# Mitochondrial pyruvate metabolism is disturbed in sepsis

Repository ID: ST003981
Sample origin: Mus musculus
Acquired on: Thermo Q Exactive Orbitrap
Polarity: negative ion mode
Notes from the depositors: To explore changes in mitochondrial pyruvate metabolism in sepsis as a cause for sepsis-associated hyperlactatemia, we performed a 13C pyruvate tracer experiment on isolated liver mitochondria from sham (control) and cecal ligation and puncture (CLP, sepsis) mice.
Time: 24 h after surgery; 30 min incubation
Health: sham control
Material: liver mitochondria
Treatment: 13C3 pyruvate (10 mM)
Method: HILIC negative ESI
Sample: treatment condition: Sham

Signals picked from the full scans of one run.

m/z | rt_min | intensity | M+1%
236.970 | 10.80 | 1.2e6 | -
193.082 | 10.80 | 8.4e5 | -
101.024 | 10.81 | 1.1e7 | -
235.973 | 10.83 | 1.7e6 | -
130.051 | 10.83 | 4.7e5 | -
341.107 | 10.85 | 8.4e5 | -
146.046 | 10.85 | 8.0e5 | -
208.064 | 10.86 | 7.8e5 | -
171.030 | 10.86 | 5.8e5 | -
318.227 | 10.88 | 1.3e6 | -
201.025 | 10.89 | 9.3e5 | -
185.043 | 10.90 | 1.8e6 | -
204.903 | 10.90 | 4.7e5 | -
117.056 | 10.91 | 5.6e6 | -
161.913 | 10.91 | 1.2e6 | -
162.893 | 10.91 | 1.1e6 | -
156.895 | 10.92 | 6.2e5 | -
148.061 | 10.93 | 1.9e6 | -
171.986 | 10.93 | 9.3e5 | -
143.991 | 10.95 | 9.9e5 | -
133.060 | 10.95 | 5.9e5 | -
151.071 | 10.96 | 4.3e6 | -
149.064 | 10.96 | 1.8e6 | -
182.996 | 10.96 | 4.7e5 | -
155.002 | 10.99 | 7.2e6 | -
150.067 | 10.99 | 1.8e6 | -
72.993 | 11.00 | 9.6e5 | -
136.061 | 11.01 | 7.0e5 | -
101.024 | 11.02 | 1.3e7 | -
160.893 | 11.02 | 7.5e5 | -
213.037 | 11.02 | 7.0e5 | -
130.944 | 11.05 | 1.0e7 | -
75.009 | 11.06 | 7.4e6 | -
89.024 | 11.06 | 5.0e6 | -
122.025 | 11.06 | 4.9e6 | -
147.030 | 11.06 | 5.7e5 | -
155.035 | 11.06 | 5.1e5 | -
169.012 | 11.09 | 4.2e6 | 6
401.128 | 11.09 | 1.5e6 | -
91.058 | 11.09 | 1.2e6 | -
302.232 | 11.09 | 1.1e6 | -
194.095 | 11.09 | 6.5e5 | -
119.035 | 11.10 | 5.2e6 | -
89.043 | 11.10 | 1.9e6 | -
136.052 | 11.10 | 1.7e6 | -
205.071 | 11.10 | 1.2e6 | -
197.006 | 11.11 | 1.4e6 | -
145.062 | 11.14 | 7.3e5 | -
101.024 | 11.15 | 1.4e7 | -
405.030 | 11.16 | 5.0e5 | -
159.894 | 11.25 | 6.7e5 | -
130.944 | 11.29 | 1.1e7 | -
245.113 | 11.29 | 2.3e6 | -
130.051 | 11.29 | 5.2e5 | -
293.149 | 11.31 | 4.9e5 | -
205.090 | 11.36 | 1.3e6 | 14
142.020 | 11.36 | 1.2e6 | -
300.126 | 11.36 | 6.1e5 | -
234.134 | 11.37 | 1.5e6 | -
204.087 | 11.42 | 1.5e7 | -
223.019 | 11.42 | 1.1e6 | -
86.061 | 11.42 | 6.3e5 | -
188.092 | 11.43 | 2.1e6 | -
155.035 | 11.43 | 5.2e5 | -
347.037 | 11.46 | 3.0e6 | -
362.048 | 11.47 | 1.3e6 | 14
130.944 | 11.48 | 1.2e7 | -
155.002 | 11.48 | 8.7e6 | -
172.958 | 11.48 | 3.4e6 | -
158.046 | 11.48 | 1.0e6 | -
88.004 | 11.48 | 6.2e5 | -
87.045 | 11.51 | 1.4e7 | -
117.929 | 11.51 | 2.7e6 | -
133.050 | 11.51 | 2.6e6 | -
147.030 | 11.51 | 4.9e5 | -
127.001 | 11.52 | 1.9e6 | -
155.035 | 11.52 | 5.9e5 | -
240.870 | 11.53 | 4.7e5 | -
147.030 | 11.61 | 5.4e5 | -
229.155 | 11.64 | 1.0e7 | 11
166.087 | 11.64 | 2.7e6 | -
166.062 | 11.64 | 8.2e5 | -
118.927 | 11.64 | 7.2e5 | -
100.934 | 11.64 | 8.2e6 | -
99.009 | 11.64 | 2.7e6 | 4
203.056 | 11.64 | 2.7e6 | 9
155.002 | 11.69 | 8.5e6 | -
116.921 | 11.69 | 3.3e6 | -
142.051 | 11.69 | 1.6e6 | -
156.066 | 11.69 | 1.3e6 | -
114.934 | 11.69 | 1.2e6 | -
160.061 | 11.69 | 1.2e6 | -
155.035 | 11.72 | 6.9e5 | -
103.040 | 11.73 | 1.5e7 | -
100.933 | 11.74 | 8.8e6 | -
232.978 | 11.74 | 5.3e5 | -
100.040 | 11.77 | 5.1e5 | -
130.944 | 11.78 | 1.3e7 | -
117.056 | 11.78 | 6.3e6 | -
184.061 | 11.78 | 3.7e6 | -
211.022 | 11.79 | 5.6e5 | -
259.129 | 11.80 | 4.0e6 | -
114.020 | 11.80 | 7.6e5 | -
103.040 | 11.82 | 1.5e7 | -
147.030 | 11.82 | 5.2e5 | -
185.045 | 11.83 | 9.4e5 | -
260.132 | 11.83 | 5.6e5 | -
214.032 | 11.87 | 6.8e5 | -
123.045 | 11.91 | 6.9e5 | -
141.019 | 11.92 | 5.5e5 | -
183.027 | 11.96 | 3.5e6 | 7
200.165 | 11.96 | 2.2e6 | -
233.102 | 11.96 | 5.8e5 | -
147.030 | 11.96 | 4.8e5 | -
111.045 | 12.01 | 5.3e5 | -
390.230 | 12.02 | 7.7e5 | -
129.056 | 12.03 | 6.7e6 | -
87.009 | 12.04 | 1.5e7 | -
105.038 | 12.05 | 1.1e6 | -
171.066 | 12.07 | 2.3e6 | -
154.947 | 12.07 | 7.0e5 | -
170.082 | 12.08 | 2.8e6 | -
261.127 | 12.08 | 1.9e6 | -
116.035 | 12.08 | 9.5e5 | -
186.973 | 12.08 | 7.2e5 | -
147.030 | 12.08 | 5.5e5 | -
126.056 | 12.08 | 4.9e5 | -
130.059 | 12.08 | 4.7e5 | -
352.156 | 12.09 | 5.2e6 | 14
103.031 | 12.09 | 1.5e6 | -
141.019 | 12.09 | 5.3e5 | -
132.923 | 12.13 | 2.8e6 | -
89.015 | 12.13 | 8.1e5 | -
87.009 | 12.16 | 1.3e7 | -
195.060 | 12.16 | 9.3e5 | -
147.030 | 12.16 | 5.5e5 | -
130.944 | 12.19 | 1.1e7 | -
220.082 | 12.20 | 1.0e6 | -
227.041 | 12.20 | 5.6e5 | -
187.061 | 12.22 | 2.8e6 | -
280.157 | 12.22 | 5.6e5 | -
212.074 | 12.23 | 1.0e7 | -
99.045 | 12.24 | 1.2e6 | -
130.944 | 12.25 | 1.2e7 | -
169.050 | 12.25 | 1.5e6 | -
203.075 | 12.26 | 1.8e6 | -
234.097 | 12.27 | 2.2e6 | -
87.044 | 12.27 | 7.0e5 | -
212.074 | 12.29 | 9.8e6 | -
225.037 | 12.29 | 5.7e5 | -
147.030 | 12.30 | 5.0e5 | -
212.074 | 12.34 | 1.0e7 | -
130.944 | 12.35 | 1.2e7 | -
445.980 | 12.39 | 5.2e5 | -
428.057 | 12.40 | 1.8e6 | -
715.099 | 12.40 | 8.8e5 | -
693.117 | 12.41 | 4.6e6 | 21
347.051 | 12.41 | 1.0e6 | -
101.023 | 12.41 | 5.8e5 | -
130.944 | 12.43 | 1.2e7 | -
101.026 | 12.43 | 5.2e5 | -
147.066 | 12.44 | 1.6e6 | -
147.030 | 12.44 | 6.2e5 | -
268.094 | 12.46 | 4.8e5 | -
212.074 | 12.47 | 1.1e7 | -
219.142 | 12.49 | 7.5e5 | -
230.102 | 12.50 | 5.2e5 | -
154.014 | 12.51 | 2.7e6 | -
147.030 | 12.51 | 5.6e5 | -
163.034 | 12.56 | 5.6e5 | -
118.041 | 12.57 | 6.3e5 | -
218.139 | 12.58 | 7.4e6 | -
113.024 | 12.58 | 4.4e6 | 6
114.092 | 12.58 | 2.3e6 | -
186.077 | 12.58 | 1.3e6 | -
112.040 | 12.59 | 4.9e5 | -
189.076 | 12.61 | 1.6e6 | 10
87.043 | 12.61 | 5.7e5 | -
181.050 | 12.61 | 5.2e5 | -
211.065 | 12.62 | 2.4e6 | -
209.059 | 12.62 | 7.9e5 | 20
212.056 | 12.66 | 5.4e5 | -
138.056 | 12.67 | 6.7e5 | -
198.077 | 12.71 | 8.2e5 | -
210.077 | 12.71 | 5.4e5 | -
316.138 | 12.72 | 4.8e5 | -
141.056 | 12.76 | 2.5e6 | -
144.066 | 12.76 | 2.4e6 | -
150.076 | 12.76 | 1.4e6 | -
212.074 | 12.78 | 1.2e7 | -
113.022 | 12.79 | 8.2e5 | -
228.087 | 12.82 | 4.7e5 | -
117.019 | 12.83 | 4.9e6 | -
94.981 | 12.83 | 2.6e6 | -
169.048 | 12.84 | 2.7e6 | -
150.056 | 12.84 | 1.1e6 | -
157.050 | 12.84 | 8.8e5 | -
116.928 | 12.88 | 1.5e7 | -
432.046 | 12.88 | 1.0e6 | -
304.095 | 12.89 | 7.5e5 | -
